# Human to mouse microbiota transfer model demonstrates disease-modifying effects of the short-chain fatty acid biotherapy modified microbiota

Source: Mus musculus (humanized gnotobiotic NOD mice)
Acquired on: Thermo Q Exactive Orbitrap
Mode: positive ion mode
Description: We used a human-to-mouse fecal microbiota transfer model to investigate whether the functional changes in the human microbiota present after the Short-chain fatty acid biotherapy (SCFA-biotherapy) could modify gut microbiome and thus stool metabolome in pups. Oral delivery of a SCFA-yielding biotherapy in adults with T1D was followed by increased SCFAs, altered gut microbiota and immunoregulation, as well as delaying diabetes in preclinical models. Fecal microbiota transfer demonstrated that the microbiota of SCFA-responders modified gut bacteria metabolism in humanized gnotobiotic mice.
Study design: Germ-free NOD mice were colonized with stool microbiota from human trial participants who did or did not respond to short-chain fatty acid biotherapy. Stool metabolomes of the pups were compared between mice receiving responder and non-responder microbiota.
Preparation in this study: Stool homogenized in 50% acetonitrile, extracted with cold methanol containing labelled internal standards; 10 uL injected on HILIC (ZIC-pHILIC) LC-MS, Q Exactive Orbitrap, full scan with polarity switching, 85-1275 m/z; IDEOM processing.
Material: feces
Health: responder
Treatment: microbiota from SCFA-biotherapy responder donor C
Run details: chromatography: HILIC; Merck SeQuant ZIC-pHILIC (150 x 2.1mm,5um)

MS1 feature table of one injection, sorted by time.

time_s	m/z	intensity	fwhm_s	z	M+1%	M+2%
301	504.293	1.5e6	11	-	-	-
301	195.139	1.4e6	11	-	-	-
301	239.165	1.4e6	9	-	-	-
301	332.220	1.3e6	6	-	-	-
301	359.161	1.3e6	48	-	-	-
301	400.233	1.2e6	6	-	-	-
301	345.205	1.2e6	7	-	-	-
301	479.206	1.2e6	10	-	-	-
301	263.186	1.2e6	5	-	-	-
301	432.213	1.2e6	24	-	-	-
301	524.259	1.1e6	6	-	-	-
301	431.182	1.1e6	16	-	-	-
302	446.276	3.8e6	6	-	-	-
302	334.177	3.4e6	11	-	-	-
302	444.260	3.1e6	13	-	-	-
302	251.165	2.9e6	9	-	-	-
302	364.188	2.8e6	14	-	-	-
302	452.240	2.7e6	7	-	-	-
302	535.278	2.6e6	8	-	-	-
302	522.247	2.3e6	6	-	-	-
302	361.222	2.2e6	8	-	-	-
302	488.263	2.1e6	10	-	-	-
302	405.265	2.0e6	15	-	-	-
302	425.289	1.9e6	5	-	-	-
302	407.183	1.8e6	14	-	-	-
302	354.204	1.8e6	14	-	-	-
302	492.234	1.7e6	16	-	-	-
302	315.193	1.7e6	12	-	-	-
302	579.303	1.7e6	5	-	-	-
302	410.226	1.6e6	20	-	-	-
302	368.218	1.5e6	13	-	-	-
302	404.218	1.5e6	7	-	-	-
302	536.280	1.5e6	10	-	-	-
302	434.230	1.3e6	14	-	-	-
302	381.203	1.3e6	12	-	-	-
302	221.154	1.2e6	12	-	-	-
302	460.254	1.2e6	25	-	-	-
302	488.205	1.1e6	14	-	-	-
302	300.202	1.1e6	5	-	-	-
303	556.299	5.5e6	7	-	-	-
303	374.242	3.4e6	21	-	-	-
303	397.234	3.2e6	6	-	-	-
303	417.203	2.6e6	28	1	36	-
303	307.191	2.2e6	11	-	-	-
303	326.173	1.8e6	18	-	-	-
303	367.210	1.8e6	15	-	-	-
303	406.233	1.6e6	9	-	-	-
303	361.176	1.5e6	17	-	-	-
303	353.208	1.5e6	15	-	-	-
303	323.198	1.4e6	5	-	-	-
303	397.198	1.3e6	25	-	-	-
303	237.149	1.3e6	33	-	-	-
303	605.341	1.3e6	5	-	-	-
303	352.158	1.3e6	16	-	-	-
303	408.241	1.2e6	43	-	-	-
303	436.245	1.2e6	5	-	-	-
303	523.279	1.2e6	6	-	-	-
303	371.260	1.1e6	20	-	-	-
303	426.223	1.1e6	28	-	-	-
304	378.249	5.2e6	9	-	-	-
304	495.246	3.8e6	9	-	-	-
304	229.144	3.4e6	21	-	-	-
304	347.159	3.3e6	10	-	-	-
304	479.251	3.1e6	7	-	-	-
304	363.238	2.7e6	12	-	-	-
304	351.192	2.5e6	14	-	-	-
304	336.192	2.5e6	11	-	-	-
304	442.197	2.1e6	9	-	-	-
304	380.217	2.1e6	14	-	-	-
304	481.267	2.0e6	6	-	-	-
304	389.171	1.8e6	21	-	-	-
304	438.226	1.8e6	15	-	-	-
304	451.209	1.7e6	15	-	-	-
304	389.270	1.7e6	11	-	-	-
304	404.181	1.6e6	13	-	-	-
304	385.222	1.6e6	16	-	-	-
304	390.201	1.6e6	21	-	-	-
304	366.203	1.5e6	23	-	-	-
304	436.208	1.2e6	11	-	-	-
304	376.232	1.1e6	7	-	-	-
305	509.263	2.4e6	8	-	-	-
305	360.238	2.1e6	12	-	-	-
305	437.193	2.0e6	21	-	-	-
305	465.234	2.0e6	10	-	-	-
305	505.268	1.8e6	15	-	-	-
305	302.208	1.7e6	8	-	-	-
305	209.118	1.5e6	23	-	-	-
305	288.181	1.3e6	14	-	-	-
305	359.229	1.2e6	10	-	-	-
305	313.177	1.2e6	47	-	-	-
305	398.232	1.2e6	10	-	-	-
305	442.166	1.2e6	22	-	-	-
305	361.198	1.1e6	12	-	-	-
305	331.188	1.1e6	18	-	-	-
305	343.167	1.1e6	9	-	-	-
306	395.181	4.6e6	15	1	27	-
306	614.285	3.2e6	10	-	-	-
306	409.197	2.5e6	10	-	-	-
306	349.177	2.3e6	20	-	-	-
306	378.202	1.9e6	13	-	-	-
306	462.225	1.3e6	13	-	-	-
306	244.202	1.3e6	13	-	-	-
306	265.155	1.2e6	25	-	-	-
306	461.194	1.1e6	15	-	-	-
306	387.157	1.1e6	7	-	-	-
307	231.171	3.0e6	14	-	-	-
307	380.265	2.9e6	12	-	-	-
307	333.144	2.6e6	15	-	-	-
307	393.167	1.7e6	19	-	-	-
307	412.209	1.6e6	18	-	-	-
307	412.306	1.5e6	11	-	-	-
307	224.129	1.5e6	28	-	-	-
307	420.167	1.4e6	8	-	-	-
307	444.213	1.4e6	12	-	-	-
307	368.185	1.1e6	17	-	-	-
307	328.188	1.1e6	11	-	-	-
308	416.170	5.0e6	20	-	-	-
308	335.160	4.3e6	25	-	-	-
308	442.316	4.2e6	15	1	34	-
308	426.196	2.9e6	15	-	-	-
308	383.219	2.9e6	13	-	-	-
308	363.155	2.8e6	39	-	-	-
308	322.177	2.7e6	14	-	-	-
308	307.166	2.6e6	13	-	-	-
308	549.324	2.1e6	18	-	-	-
308	358.198	2.0e6	19	-	-	-
308	406.202	2.0e6	9	-	-	-
308	533.262	1.9e6	19	-	-	-
308	409.222	1.7e6	14	-	-	-
308	232.097	1.4e6	15	-	-	-
308	290.197	1.4e6	11	-	-	-
308	392.187	1.2e6	20	-	-	-
308	318.155	1.1e6	11	-	-	-
308	419.182	1.1e6	9	-	-	-
309	296.162	2.8e6	22	-	-	-
309	314.173	1.7e6	14	-	-	-
309	383.182	1.4e6	35	-	-	-
309	311.198	1.2e6	10	-	-	-
310	435.224	3.7e6	14	-	-	-
310	408.213	3.4e6	19	-	-	-
310	309.181	3.3e6	16	-	-	-
310	346.188	2.6e6	17	-	-	-
310	423.177	2.5e6	16	-	-	-
310	365.171	2.4e6	34	-	-	-
310	394.198	2.4e6	32	-	-	-
310	376.140	2.3e6	15	-	-	-
310	424.209	2.3e6	14	-	-	-
310	293.150	2.1e6	25	-	-	-
310	335.125	1.8e6	18	-	-	-
310	298.177	1.7e6	12	-	-	-
310	394.150	1.6e6	16	-	-	-
310	441.188	1.6e6	7	-	-	-
310	352.188	1.6e6	14	-	-	-
310	421.206	1.6e6	39	-	-	-
310	615.283	1.6e6	15	-	-	-
310	369.167	1.4e6	16	-	-	-
310	395.301	1.3e6	19	-	-	-
310	373.141	1.3e6	27	-	-	-
310	406.150	1.1e6	16	-	-	-
310	306.149	4.0e6	16	-	-	-
310	340.188	2.2e6	17	-	-	-
310	381.166	2.2e6	6	-	-	-
310	307.129	1.9e6	26	-	-	-
310	176.038	1.5e6	10	-	-	-
310	389.194	1.4e6	8	-	-	-
311	321.144	2.9e6	84	-	-	-
311	269.150	2.9e6	32	-	-	-
311	367.151	2.2e6	24	-	-	-
311	367.187	1.9e6	21	-	-	-
311	375.156	1.7e6	18	-	-	-
311	249.125	1.4e6	18	-	-	-
311	217.156	1.3e6	28	-	-	-
311	309.158	1.3e6	13	-	-	-
311	450.177	1.2e6	12	-	-	-
312	401.143	2.7e6	15	-	-	-
312	320.162	2.5e6	17	-	-	-
312	409.164	2.5e6	22	-	-	-
312	337.140	2.2e6	15	-	-	-
312	362.123	2.0e6	57	-	-	-
312	339.193	1.8e6	30	-	-	-
312	366.155	1.7e6	19	-	-	-
312	273.124	1.6e6	24	-	-	-
312	271.154	1.4e6	49	-	-	-
312	317.114	1.4e6	52	-	-	-
312	408.312	1.3e6	21	-	-	-
312	301.119	1.3e6	22	-	-	-
312	245.150	1.2e6	61	-	-	-
312	357.166	1.2e6	71	-	-	-
312	227.139	1.1e6	57	-	-	-
312	306.192	1.1e6	6	-	-	-
313	379.152	1.9e6	20	-	-	-
313	378.118	1.4e6	60	-	-	-
313	253.144	1.4e6	29	-	-	-
313	405.167	1.4e6	55	-	-	-
313	282.146	1.2e6	33	-	-	-
313	256.176	1.2e6	15	-	-	-
313	268.166	1.2e6	19	-	-	-
313	299.125	1.1e6	25	-	-	-
314	232.155	1.7e6	17	-	-	-
314	433.332	1.2e6	50	-	-	-
314	402.154	1.1e6	11	-	-	-
315	269.175	5.2e6	24	-	-	-
315	188.129	4.5e6	20	-	-	-
315	365.140	1.7e6	27	-	-	-
315	306.098	1.6e6	24	-	-	-
315	251.140	1.6e6	26	-	-	-
315	658.200	1.6e6	18	-	-	-
315	328.321	1.4e6	21	-	-	-
316	391.152	1.2e6	31	-	-	-
316	209.154	1.1e6	28	-	-	-
317	359.182	1.6e6	31	-	-	-
317	304.212	1.5e6	15	-	-	-
317	291.134	1.3e6	10	-	-	-
317	456.356	1.1e6	50	-	-	-
317	246.124	1.1e6	18	-	-	-
318	327.154	4.0e6	54	-	-	-
318	276.181	1.6e6	22	-	-	-
318	477.235	1.6e6	31	-	-	-
318	368.133	1.5e6	56	-	-	-
318	314.158	1.3e6	15	-	-	-
318	435.180	1.2e6	34	-	-	-
318	348.108	1.1e6	8	-	-	-
318	148.097	1.1e6	18	-	-	-
319	341.170	3.8e6	85	-	-	-
319	329.114	1.5e6	61	-	-	-
320	353.171	3.6e6	31	-	-	-
320	261.145	1.6e6	20	-	-	-
321	378.198	2.7e6	21	-	-	-
321	283.166	2.5e6	65	-	-	-
321	283.129	2.4e6	26	-	-	-
321	329.171	1.6e6	31	-	-	-
321	265.097	1.1e6	7	-	-	-
321	227.176	1.7e6	47	-	-	-
321	324.108	1.2e6	62	-	-	-
322	263.103	2.0e6	60	-	-	-
322	206.083	1.7e6	53	-	-	-
322	186.113	1.3e6	56	-	-	-
322	518.349	1.1e6	17	-	-	-
322	371.184	1.1e6	8	-	-	-
323	455.352	3.1e6	46	-	-	-
323	299.173	2.7e6	23	-	-	-
323	474.366	1.6e6	37	-	-	-
323	478.238	1.3e6	48	-	-	-
323	426.262	1.2e6	16	-	-	-
324	223.170	3.0e6	26	-	-	-
324	491.250	2.3e6	45	1	48	-
324	254.184	1.4e6	24	-	-	-
325	488.374	1.1e6	26	-	-	-
326	301.177	1.9e6	57	-	-	-
326	406.206	1.3e6	33	-	-	-
327	246.170	3.3e6	47	-	-	-
327	439.357	2.8e6	34	-	-	-
327	369.177	1.4e6	16	-	-	-
327	212.137	1.2e6	45	-	-	-
328	285.145	1.8e6	56	-	-	-
328	192.069	1.3e6	70	-	-	-
328	133.101	1.3e6	51	-	-	-
329	442.377	4.0e6	33	-	-	-
329	473.363	3.7e6	46	-	-	-
329	317.171	2.0e6	43	-	-	-
329	228.160	1.1e6	36	-	-	-
330	235.170	5.2e6	26	1	18	-
330	193.123	4.6e6	53	-	-	-
330	171.113	2.6e6	72	-	-	-
330	459.382	2.0e6	32	-	-	-
330	475.378	1.3e6	38	-	-	-
330	350.173	1.1e6	18	-	-	-
331	534.340	1.3e6	20	-	-	-
331	458.371	2.8e6	32	-	-	-
331	423.362	2.5e6	27	-	-	-
331	471.348	2.3e6	26	-	-	-
331	520.366	1.2e6	25	-	-	-
332	271.191	2.7e6	46	-	-	-
333	217.108	1.1e6	65	-	-	-
334	491.373	3.8e6	44	1	35	-
334	234.134	1.4e6	70	-	-	-
334	163.133	1.1e6	19	-	-	-
335	237.076	1.1e6	37	-	-	-
336	284.126	1.7e6	59	-	-	-
336	332.113	1.3e6	41	-	-	-
336	440.361	1.3e6	39	-	-	-
337	362.254	2.0e6	14	-	-	-
337	360.146	1.1e6	20	-	-	-
339	453.235	5.0e6	71	-	-	-
339	389.171	1.7e6	15	-	-	-
339	284.161	1.3e6	40	-	-	-
340	231.171	2.0e6	8	-	-	-
340	508.401	1.8e6	51	-	-	-
340	639.324	1.8e6	15	1	57	-
340	345.145	1.1e6	55	-	-	-
341	338.123	2.4e6	24	-	-	-
341	271.129	2.4e6	40	-	-	-
341	319.128	1.8e6	16	-	-	-
341	274.108	1.5e6	23	-	-	-
341	406.150	1.1e6	32	-	-	-
342	268.118	3.1e6	79	-	-	-
342	306.133	1.9e6	60	-	-	-
342	270.134	1.8e6	83	-	-	-
342	379.211	1.8e6	14	-	-	-
342	308.150	1.7e6	19	-	-	-
342	334.178	1.6e6	10	-	-	-
342	208.097	1.6e6	16	-	-	-
342	335.125	1.5e6	18	-	-	-
342	542.270	1.2e6	10	-	-	-
342	291.196	1.2e6	21	-	-	-
342	171.065	1.1e6	30	-	-	-
342	302.159	1.1e6	6	-	-	-
342	425.192	5.1e6	11	1	27	-
342	229.144	3.0e6	7	-	-	-
342	224.092	2.6e6	59	-	-	-
342	222.113	2.5e6	7	-	-	-
342	339.154	2.5e6	66	-	-	-
342	364.139	2.3e6	55	-	-	-
342	278.102	2.0e6	36	-	-	-
342	266.139	2.0e6	15	-	-	-
342	237.124	1.6e6	29	-	-	-
342	239.150	1.5e6	17	-	-	-
342	549.323	1.3e6	10	-	-	-
342	313.139	1.3e6	56	-	-	-
342	356.133	1.3e6	23	-	-	-
343	325.176	3.3e6	54	-	-	-
343	336.144	2.7e6	17	-	-	-
343	294.132	2.5e6	29	-	-	-
343	350.123	2.3e6	14	-	-	-
343	282.097	2.2e6	35	-	-	-
343	340.138	2.2e6	57	-	-	-
343	242.114	2.2e6	8	-	-	-
343	184.097	2.0e6	64	-	-	-
343	370.149	1.7e6	30	-	-	-
343	212.128	1.4e6	20	-	-	-
343	304.139	1.4e6	24	-	-	-
343	264.087	1.3e6	32	-	-	-
343	195.114	1.3e6	60	-	-	-
343	301.139	1.3e6	28	-	-	-
343	346.148	1.2e6	26	-	-	-
343	371.182	1.1e6	11	-	-	-
344	226.108	4.2e6	87	-	-	-
344	279.134	3.6e6	21	-	-	-
344	210.077	2.4e6	13	-	-	-
344	252.087	2.3e6	48	-	-	-
344	286.128	1.8e6	47	-	-	-
344	354.154	1.8e6	36	-	-	-
344	250.108	1.7e6	33	-	-	-
344	305.149	1.7e6	22	-	-	-
344	361.140	1.6e6	18	-	-	-
344	417.170	1.6e6	21	-	-	-
344	259.129	1.6e6	29	-	-	-
344	246.124	1.5e6	10	-	-	-
344	246.098	1.5e6	27	-	-	-
344	216.087	1.4e6	69	-	-	-
344	433.198	1.3e6	72	-	-	-
344	367.187	1.3e6	34	-	-	-
344	254.139	1.2e6	63	-	-	-
344	166.087	1.2e6	62	-	-	-
344	249.124	1.1e6	25	-	-	-
344	243.099	1.1e6	35	-	-	-
345	195.123	4.1e6	13	-	-	-
345	231.134	3.4e6	27	-	-	-
345	271.166	2.2e6	15	-	-	-
345	338.174	2.2e6	46	-	-	-
345	273.086	1.7e6	42	-	-	-
345	144.102	1.5e6	15	-	-	-
345	152.071	1.5e6	25	-	-	-
345	284.149	1.4e6	48	-	-	-
345	148.097	1.4e6	16	-	-	-
345	273.124	1.3e6	13	-	-	-
345	128.071	1.2e6	74	-	-	-
345	144.066	1.2e6	36	-	-	-
345	346.187	1.2e6	17	-	-	-
345	258.097	1.2e6	36	-	-	-
345	180.066	1.2e6	70	-	-	-
345	393.166	1.1e6	36	-	-	-
345	299.125	1.1e6	21	-	-	-
346	255.087	5.4e6	52	-	-	-
346	324.143	3.9e6	36	-	-	-
346	310.128	3.9e6	64	-	-	-
346	280.117	3.4e6	23	-	-	-
346	380.134	3.3e6	54	-	-	-
346	266.102	3.1e6	63	-	-	-
346	241.071	2.8e6	23	-	-	-
346	334.128	2.6e6	15	-	-	-
346	229.155	2.6e6	41	-	-	-
346	292.117	2.6e6	40	-	-	-
346	298.128	2.5e6	31	-	-	-
346	228.123	2.5e6	70	-	-	-
346	241.118	2.2e6	65	-	-	-
346	274.129	2.2e6	34	-	-	-
346	229.181	1.9e6	15	-	-	-
346	252.123	1.7e6	20	-	-	-
346	303.135	1.7e6	27	-	-	-
346	104.071	1.7e6	43	-	-	-
346	348.145	1.6e6	36	-	-	-
346	320.113	1.6e6	62	-	-	-
346	239.103	1.6e6	31	-	-	-
346	314.159	1.5e6	30	-	-	-
346	355.150	1.5e6	41	-	-	-
346	277.118	1.5e6	28	-	-	-
346	215.103	1.4e6	29	-	-	-
346	276.145	1.4e6	23	-	-	-
346	320.162	1.2e6	28	-	-	-
